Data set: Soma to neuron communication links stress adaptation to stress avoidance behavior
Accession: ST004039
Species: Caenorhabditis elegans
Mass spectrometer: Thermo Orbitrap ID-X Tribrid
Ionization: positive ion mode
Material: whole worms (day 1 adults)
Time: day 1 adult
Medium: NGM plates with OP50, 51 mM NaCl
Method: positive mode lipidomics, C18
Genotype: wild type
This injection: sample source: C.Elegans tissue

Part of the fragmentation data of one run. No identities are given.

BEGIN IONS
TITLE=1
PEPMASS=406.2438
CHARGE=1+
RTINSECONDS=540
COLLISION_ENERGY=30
70.935 874
108.096 904
110.887 996
250.220 802
264.934 960
307.956 999
END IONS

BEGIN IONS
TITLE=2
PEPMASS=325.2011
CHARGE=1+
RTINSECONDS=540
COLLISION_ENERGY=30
54.420 999
70.699 891
77.785 851
END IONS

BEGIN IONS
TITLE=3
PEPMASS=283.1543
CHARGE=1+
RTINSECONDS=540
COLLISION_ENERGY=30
54.739 823
93.165 835
150.073 999
170.293 849
266.993 883
END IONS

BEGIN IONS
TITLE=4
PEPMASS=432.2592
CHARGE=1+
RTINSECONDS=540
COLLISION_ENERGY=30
88.112 999
115.075 478
233.413 547
328.941 516
END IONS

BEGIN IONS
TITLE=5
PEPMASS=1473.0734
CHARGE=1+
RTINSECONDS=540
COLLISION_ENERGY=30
184.073 999
219.986 47
546.899 59
END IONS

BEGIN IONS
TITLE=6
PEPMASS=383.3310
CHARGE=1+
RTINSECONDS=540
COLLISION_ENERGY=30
81.159 371
112.976 367
125.637 340
185.225 436
207.737 343
383.332 999
END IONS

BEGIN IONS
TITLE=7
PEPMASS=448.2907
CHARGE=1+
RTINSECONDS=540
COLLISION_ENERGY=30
88.112 999
102.128 328
161.015 318
267.019 360
445.470 348
END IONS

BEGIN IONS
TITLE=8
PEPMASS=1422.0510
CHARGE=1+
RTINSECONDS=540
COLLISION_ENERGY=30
184.073 999
210.528 55
226.131 55
285.921 51
END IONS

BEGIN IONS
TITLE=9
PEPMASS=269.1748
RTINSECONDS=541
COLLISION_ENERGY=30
67.754 758
97.930 794
117.297 999
127.155 798
168.961 719
END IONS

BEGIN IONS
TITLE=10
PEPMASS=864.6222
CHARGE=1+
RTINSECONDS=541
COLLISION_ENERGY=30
184.073 999
806.578 52
END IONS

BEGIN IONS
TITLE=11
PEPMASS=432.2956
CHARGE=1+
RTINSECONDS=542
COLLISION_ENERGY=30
88.112 999
97.065 465
112.411 414
149.563 393
END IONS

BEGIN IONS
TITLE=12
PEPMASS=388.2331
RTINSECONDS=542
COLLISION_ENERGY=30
60.080 250
65.992 228
88.112 999
162.997 210
END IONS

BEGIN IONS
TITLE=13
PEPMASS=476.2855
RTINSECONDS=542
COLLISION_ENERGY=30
58.050 921
122.147 862
178.963 999
235.885 922
END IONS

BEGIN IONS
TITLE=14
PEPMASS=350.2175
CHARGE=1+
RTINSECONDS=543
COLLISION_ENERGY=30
54.420 826
91.288 877
97.117 850
131.550 830
158.388 825
195.994 999
318.935 848
END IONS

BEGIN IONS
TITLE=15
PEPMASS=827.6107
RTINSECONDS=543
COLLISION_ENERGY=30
146.982 396
184.052 47
184.073 999
185.077 76
327.288 50
459.730 31
611.506 123
623.502 72
645.486 550
769.471 168
END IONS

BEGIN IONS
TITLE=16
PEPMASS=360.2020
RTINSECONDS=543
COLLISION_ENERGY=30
53.110 722
88.112 999
180.091 753
189.221 848
END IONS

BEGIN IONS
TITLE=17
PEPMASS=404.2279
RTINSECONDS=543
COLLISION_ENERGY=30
52.960 699
53.080 726
54.055 730
88.112 999
97.928 743
118.146 725
144.978 702
191.104 715
193.105 811
228.063 890
229.038 801
242.121 798
388.122 761
395.464 748
END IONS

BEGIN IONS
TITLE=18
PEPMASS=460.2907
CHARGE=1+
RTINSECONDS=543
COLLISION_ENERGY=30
68.944 322
74.929 417
88.112 475
102.128 332
159.066 999
187.219 365
276.155 363
383.316 542
419.052 322
END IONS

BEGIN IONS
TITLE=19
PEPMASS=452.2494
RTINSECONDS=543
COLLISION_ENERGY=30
53.048 832
63.989 889
89.059 999
203.084 882
END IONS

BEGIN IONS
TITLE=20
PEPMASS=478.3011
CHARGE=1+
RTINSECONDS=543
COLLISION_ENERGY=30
65.175 437
74.806 490
88.112 999
90.237 451
252.840 460
327.898 478
END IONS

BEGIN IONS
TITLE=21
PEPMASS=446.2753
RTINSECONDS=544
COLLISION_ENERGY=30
88.112 961
135.984 861
141.111 790
235.964 773
325.989 999
END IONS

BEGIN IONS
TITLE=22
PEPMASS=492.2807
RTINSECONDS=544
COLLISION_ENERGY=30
87.414 764
101.438 999
215.470 824
275.438 932
484.471 899
END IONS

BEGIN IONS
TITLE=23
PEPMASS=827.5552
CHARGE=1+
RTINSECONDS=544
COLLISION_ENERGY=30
146.982 223
184.073 999
185.077 80
327.289 56
611.499 121
623.503 67
645.487 294
769.488 80
END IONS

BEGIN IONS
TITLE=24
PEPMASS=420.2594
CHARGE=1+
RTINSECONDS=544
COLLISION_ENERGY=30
103.928 763
104.736 859
109.439 794
153.777 833
180.281 828
189.500 999
240.716 801
END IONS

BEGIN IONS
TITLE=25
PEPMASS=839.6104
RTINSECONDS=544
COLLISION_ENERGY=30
106.993 39
146.982 98
184.073 999
185.077 102
554.962 40
657.484 265
END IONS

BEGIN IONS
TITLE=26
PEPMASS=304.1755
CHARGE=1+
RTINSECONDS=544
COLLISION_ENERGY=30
58.200 926
132.500 948
239.258 999
290.809 982
END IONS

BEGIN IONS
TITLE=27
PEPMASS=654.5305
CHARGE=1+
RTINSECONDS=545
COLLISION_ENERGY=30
102.091 598
184.921 430
225.223 444
272.966 463
440.409 999
452.793 448
581.443 439
654.538 969
END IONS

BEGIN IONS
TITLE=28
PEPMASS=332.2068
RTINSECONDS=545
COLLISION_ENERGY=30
58.744 856
59.236 939
163.180 879
169.088 999
END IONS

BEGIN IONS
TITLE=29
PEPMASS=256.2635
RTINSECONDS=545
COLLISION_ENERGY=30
94.884 173
110.953 149
111.045 163
136.896 150
256.265 999
END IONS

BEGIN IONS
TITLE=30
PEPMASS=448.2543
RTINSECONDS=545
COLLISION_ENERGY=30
64.867 560
73.141 488
73.773 492
83.698 565
84.973 466
88.112 999
113.727 504
152.250 486
END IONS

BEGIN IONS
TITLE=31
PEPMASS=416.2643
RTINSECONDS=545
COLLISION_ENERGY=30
85.903 633
88.112 999
153.139 685
176.803 709
257.321 725
266.982 595
293.738 629
363.666 707
401.019 650
END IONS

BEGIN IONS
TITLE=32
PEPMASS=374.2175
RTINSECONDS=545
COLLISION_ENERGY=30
59.174 972
61.017 999
64.427 993
140.787 972
END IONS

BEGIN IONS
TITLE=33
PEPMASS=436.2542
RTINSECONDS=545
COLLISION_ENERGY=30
149.024 999
167.036 433
303.046 323
362.237 309
END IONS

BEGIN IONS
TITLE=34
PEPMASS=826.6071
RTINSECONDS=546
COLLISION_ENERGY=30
184.073 999
768.558 33
END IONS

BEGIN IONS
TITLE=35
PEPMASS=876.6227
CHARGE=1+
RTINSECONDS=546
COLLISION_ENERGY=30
124.895 58
133.965 69
184.073 999
219.032 65
492.867 77
692.031 77
END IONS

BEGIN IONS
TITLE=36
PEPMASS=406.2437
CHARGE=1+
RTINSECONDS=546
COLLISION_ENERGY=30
53.881 999
162.424 825
169.860 853
379.059 846
END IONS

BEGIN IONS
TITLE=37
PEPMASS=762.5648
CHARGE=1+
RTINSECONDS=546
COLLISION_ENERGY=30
81.070 383
95.086 448
184.073 999
337.276 809
621.488 999
691.939 435
END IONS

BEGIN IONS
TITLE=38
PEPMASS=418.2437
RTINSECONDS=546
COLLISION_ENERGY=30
88.090 993
90.561 872
153.611 914
230.404 999
END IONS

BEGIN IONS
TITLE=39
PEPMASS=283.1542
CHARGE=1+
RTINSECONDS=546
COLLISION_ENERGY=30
67.015 763
67.691 756
71.189 999
104.808 811
105.879 810
133.033 847
203.659 915
END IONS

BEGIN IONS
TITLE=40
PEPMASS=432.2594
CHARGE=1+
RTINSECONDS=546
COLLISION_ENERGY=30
60.998 365
88.112 999
133.122 404
278.852 385
383.409 418
END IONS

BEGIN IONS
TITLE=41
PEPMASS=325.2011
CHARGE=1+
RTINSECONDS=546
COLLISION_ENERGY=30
52.878 859
72.982 886
74.971 879
95.435 999
100.746 913
153.832 858
172.417 873
187.399 781
END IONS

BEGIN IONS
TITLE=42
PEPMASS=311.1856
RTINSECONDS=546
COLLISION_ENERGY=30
75.052 999
121.777 883
123.882 874
143.313 941
149.565 948
298.881 909
END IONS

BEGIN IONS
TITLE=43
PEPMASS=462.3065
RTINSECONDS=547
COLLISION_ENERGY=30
57.327 762
61.574 582
88.112 999
END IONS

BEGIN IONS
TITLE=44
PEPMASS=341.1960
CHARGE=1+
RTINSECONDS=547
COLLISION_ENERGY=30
59.331 772
92.950 999
102.885 780
107.929 739
160.341 993
END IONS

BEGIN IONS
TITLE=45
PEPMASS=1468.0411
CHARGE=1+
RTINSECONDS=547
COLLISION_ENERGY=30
184.073 999
301.304 47
768.555 57
807.037 42
849.096 46
1004.116 56
END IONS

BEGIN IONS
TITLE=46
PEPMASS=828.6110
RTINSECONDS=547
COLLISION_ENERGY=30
93.070 33
95.086 33
121.102 32
146.982 803
163.149 39
184.073 683
185.077 59
363.291 31
623.501 153
645.485 999
646.492 167
769.478 264
END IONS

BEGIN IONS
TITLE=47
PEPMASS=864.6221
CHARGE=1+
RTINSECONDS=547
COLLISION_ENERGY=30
184.073 999
806.576 71
END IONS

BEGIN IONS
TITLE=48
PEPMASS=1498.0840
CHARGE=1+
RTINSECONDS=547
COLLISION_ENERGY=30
184.073 999
730.542 32
768.557 35
END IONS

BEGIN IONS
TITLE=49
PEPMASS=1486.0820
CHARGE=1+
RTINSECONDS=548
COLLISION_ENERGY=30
184.073 999
185.076 66
END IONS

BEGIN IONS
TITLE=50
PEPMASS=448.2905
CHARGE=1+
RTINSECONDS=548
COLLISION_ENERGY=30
61.945 642
88.112 999
124.916 489
171.888 465
174.925 423
END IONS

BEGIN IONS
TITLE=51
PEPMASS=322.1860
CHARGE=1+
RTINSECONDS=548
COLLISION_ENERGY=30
64.410 701
85.804 783
90.530 762
121.969 779
313.334 999
END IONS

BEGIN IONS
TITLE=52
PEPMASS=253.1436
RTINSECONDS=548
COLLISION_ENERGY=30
59.141 959
70.650 999
89.329 798
98.657 968
185.748 849
END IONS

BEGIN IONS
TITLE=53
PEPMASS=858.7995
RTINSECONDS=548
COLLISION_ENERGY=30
123.117 189
177.066 80
184.073 999
184.170 113
185.077 261
186.078 110
202.108 155
216.124 141
244.021 81
285.182 167
324.216 75
367.261 105
502.929 78
647.252 76
END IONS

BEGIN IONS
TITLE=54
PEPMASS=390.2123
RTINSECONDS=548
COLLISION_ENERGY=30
52.977 140
71.086 167
149.023 999
167.034 164
179.184 134
259.025 132
357.351 138
END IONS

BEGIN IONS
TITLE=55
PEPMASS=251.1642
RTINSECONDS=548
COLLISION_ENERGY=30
68.562 997
211.978 999
END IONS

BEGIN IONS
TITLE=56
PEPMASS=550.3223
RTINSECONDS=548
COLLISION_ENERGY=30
63.615 741
65.618 896
83.271 927
148.740 978
162.239 867
184.806 820
254.658 820
432.197 883
446.040 999
END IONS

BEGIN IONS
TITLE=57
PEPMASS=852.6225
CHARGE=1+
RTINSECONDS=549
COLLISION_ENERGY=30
184.073 999
185.077 53
669.487 70
794.575 55
END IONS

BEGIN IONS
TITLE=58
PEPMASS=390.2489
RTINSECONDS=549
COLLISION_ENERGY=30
71.086 133
130.113 120
149.023 999
378.079 133
END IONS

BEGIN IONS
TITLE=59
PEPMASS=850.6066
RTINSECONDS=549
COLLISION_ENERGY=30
97.339 79
147.505 83
184.073 999
265.516 88
324.440 79
623.504 511
END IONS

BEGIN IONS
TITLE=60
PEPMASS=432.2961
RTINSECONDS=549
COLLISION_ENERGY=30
88.112 999
89.594 412
90.903 366
96.847 366
131.812 381
END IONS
